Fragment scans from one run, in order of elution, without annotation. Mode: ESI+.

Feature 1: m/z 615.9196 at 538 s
strong (>30%): 190.218 256.958 270.977 271.897 285.134 295.018 364.977 368.166 386.894 389.253 491.086 505.868 561.392 582.406 582.903 583.393 583.935 591.691 600.825 612.867 612.990 613.351

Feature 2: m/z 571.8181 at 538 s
strong (>30%): 115.109 135.004 163.135 214.152 231.201 234.179 243.175 252.876 272.192 292.233 330.231 403.373 513.401 537.848 538.176 538.382 538.876 547.400 557.092 560.412 569.314
medium (5-30%): 359.257

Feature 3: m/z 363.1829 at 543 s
strong (>30%): 226.951
medium (5-30%): 94.055 153.070 158.961 187.056 190.020 197.976 207.944 225.950 227.949 294.980 319.267 333.326 360.370 361.046 361.118 361.145 361.250

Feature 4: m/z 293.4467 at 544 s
strong (>30%): 158.964 160.132 226.949
medium (5-30%): 142.120 142.832 153.158 161.169 169.871 221.025 224.929 226.974 268.043 270.793 270.966 273.217 275.227 291.244

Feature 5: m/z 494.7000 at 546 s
strong (>30%): 134.998 136.003 183.100 198.052 202.985 226.949 268.962 270.977 272.971 288.156 294.943 358.989 362.922 362.948 430.032 430.916 440.918 463.261 481.237 491.287
medium (5-30%): 260.087 355.953

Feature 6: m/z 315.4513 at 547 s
strong (>30%): 135.079 158.102 211.146 249.908 313.209
medium (5-30%): 202.976 234.055 273.109 312.764 313.136

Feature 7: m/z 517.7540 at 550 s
strong (>30%): 120.933 233.105 233.136 234.116 239.089 242.920 244.117 244.920 270.979 294.940 311.923 313.007 315.002 317.089 322.951 362.928 379.918 463.394 469.918 515.311 515.359 515.870

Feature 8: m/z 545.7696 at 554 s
strong (>30%): 135.047 136.054 244.023 261.233 271.072 292.122 313.209 322.843 412.006 445.016 476.111 481.416 481.432 499.515 503.426 505.614 543.133 543.465 543.584 544.065
medium (5-30%): 447.887 532.252

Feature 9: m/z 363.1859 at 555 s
strong (>30%): 159.020 227.032 361.345
medium (5-30%): 130.032 150.178 161.021 209.991 226.923 253.007 295.201 316.733 346.169 347.688 347.763 361.242 361.280

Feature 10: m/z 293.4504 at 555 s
strong (>30%): 159.016 160.190
medium (5-30%): 97.047 102.128 142.175 149.949 155.839 159.041 160.024 161.189 183.151 227.028 229.144 273.313 273.867 274.328 291.238 291.324
weak (<5%): 160.923

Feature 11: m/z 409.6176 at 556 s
strong (>30%): 135.048 217.004 270.061 271.073 273.062 274.075 275.045 328.046 343.358 349.312 353.150 371.309 393.159 407.363
medium (5-30%): 321.904 407.066

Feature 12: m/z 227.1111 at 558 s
strong (>30%): 158.989
medium (5-30%): 121.112 140.011 143.984 146.119 172.115 182.992 183.121 184.978 197.142 199.844 211.879

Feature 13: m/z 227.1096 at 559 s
strong (>30%): 158.962
medium (5-30%): 98.962 107.060 115.051 158.074 183.088 184.984 185.130 197.104 225.138 225.198

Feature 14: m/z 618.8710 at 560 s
strong (>30%): 187.847 226.947 243.031 265.963 270.987 282.972 450.099 456.793 469.932 481.191 502.791 508.612 531.074 548.714 549.027 573.226 590.005 592.371 607.939 615.427 616.425 616.461

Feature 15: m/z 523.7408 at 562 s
strong (>30%): 226.966 237.244 248.900 252.876 309.980 326.885 388.842 406.878 430.921 432.454 433.311 453.215 458.039 458.244 485.354 486.288 493.347 494.094 520.395 520.903 521.180 521.383

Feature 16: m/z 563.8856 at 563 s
strong (>30%): 226.949 255.269 294.936 313.307 362.928 430.913 561.406
medium (5-30%): 85.914 117.092 122.098 135.026 158.964 232.964 251.182 256.280 281.308 306.282 529.823 560.333 561.714 561.893 562.365

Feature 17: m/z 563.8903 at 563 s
strong (>30%): 96.082 226.952 255.267 294.943 313.302 362.928 362.963 430.913 561.414 561.701 562.352
medium (5-30%): 111.116 113.130 158.963 165.047 197.223 256.274 293.221 324.288 487.426 561.377 562.389

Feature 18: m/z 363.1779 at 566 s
strong (>30%): 226.950
medium (5-30%): 158.962 170.143 217.100 227.950 228.951 294.936 361.100 361.149 361.371 361.417

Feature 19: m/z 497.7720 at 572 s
strong (>30%): 226.949
medium (5-30%): 101.098 157.962 158.967 180.028 200.969 227.954 228.955 290.224 294.937 299.351 334.683 362.920 391.711 412.124 420.458 440.815 488.964 495.260 495.289 495.572 496.248

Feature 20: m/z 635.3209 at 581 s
strong (>30%): 226.950 227.953 231.100 294.932 362.924 430.908 603.926 621.522 633.441
medium (5-30%): 135.005 155.970 200.958 270.975 421.236 431.912 496.897 566.922 567.471 632.439 632.933 633.128 633.343

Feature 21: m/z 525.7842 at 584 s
strong (>30%): 120.001 158.962 206.093 290.137 291.052 298.348 320.971 345.127 371.232 451.372 465.154 490.763 519.494 522.600 522.678 523.296 523.605 523.656
medium (5-30%): 184.882 322.277 325.023 523.565

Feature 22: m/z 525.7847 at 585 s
strong (>30%): 158.957 184.890 201.060 216.922 226.950 270.316 271.318 296.899 320.864 325.030 353.954 409.331 417.031 429.857 456.841 460.267 486.159 489.287 522.614 523.387 523.433 523.607

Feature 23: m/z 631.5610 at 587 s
strong (>30%): 150.013 226.951 294.949 295.765 317.097 362.924 430.909 629.151
medium (5-30%): 111.076 158.967 268.957 351.006 363.911 406.958 431.913 435.817 445.284 496.920 546.350 559.934 591.132 629.550

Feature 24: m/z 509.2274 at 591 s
strong (>30%): 129.986 244.790 270.974 275.942 330.085 336.824 396.178 403.207 432.819 438.234 443.279 461.205 505.016 507.205 507.329
medium (5-30%): 155.068 244.124 380.248 423.847 425.307 442.861 467.142

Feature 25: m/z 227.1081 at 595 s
strong (>30%): 90.991 117.073 143.962 158.962 158.989 159.967 182.095
medium (5-30%): 115.962 116.969 140.967 153.178 159.105 170.076 182.076 184.982 186.117 197.102

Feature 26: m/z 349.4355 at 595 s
strong (>30%): 187.003 196.145 216.922 218.175 226.963 266.957 273.025 278.761 284.014 305.242 344.879 347.125 347.180

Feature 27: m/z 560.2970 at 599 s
strong (>30%): 151.034 158.964 201.077 221.917 270.973 281.295 287.161 315.724 352.909 357.074 362.925 390.944 415.208 421.883 423.900 488.857 491.921 557.347 557.892 558.332 558.395 558.485

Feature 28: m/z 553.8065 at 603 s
strong (>30%): 514.274 550.628 551.629
medium (5-30%): 96.925 190.900 219.123 264.849 274.038 298.344 300.261 352.895 359.070 381.316 517.297 548.171 550.475 550.713 551.389 551.843 552.259
weak (<5%): 355.063

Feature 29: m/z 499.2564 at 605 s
strong (>30%): 226.950
medium (5-30%): 137.099 158.962 162.940 227.957 252.862 258.899 281.930 294.944 362.923 363.927 420.871 430.905 433.213 463.268 469.295 475.392 496.815 497.117 497.392
weak (<5%): 496.323

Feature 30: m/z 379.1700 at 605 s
strong (>30%): 106.951 174.938 226.958 242.924 313.096 313.124 313.163 337.230 356.016 364.315 377.140 377.186 377.222
medium (5-30%): 245.806 309.992 379.171

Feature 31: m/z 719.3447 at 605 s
strong (>30%): 106.947 226.950 235.923 242.924 243.935 298.977 312.892 313.308 361.654 446.888 474.928 524.824 582.854 648.558 649.465 652.115 688.493 694.782 696.441 716.179 716.509 717.543

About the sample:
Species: Homo sapiens
Acquired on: maXis
Method: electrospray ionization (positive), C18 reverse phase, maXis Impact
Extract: ethanol-water (1:1)
Material: skin swab
Clinical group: healthy
Title: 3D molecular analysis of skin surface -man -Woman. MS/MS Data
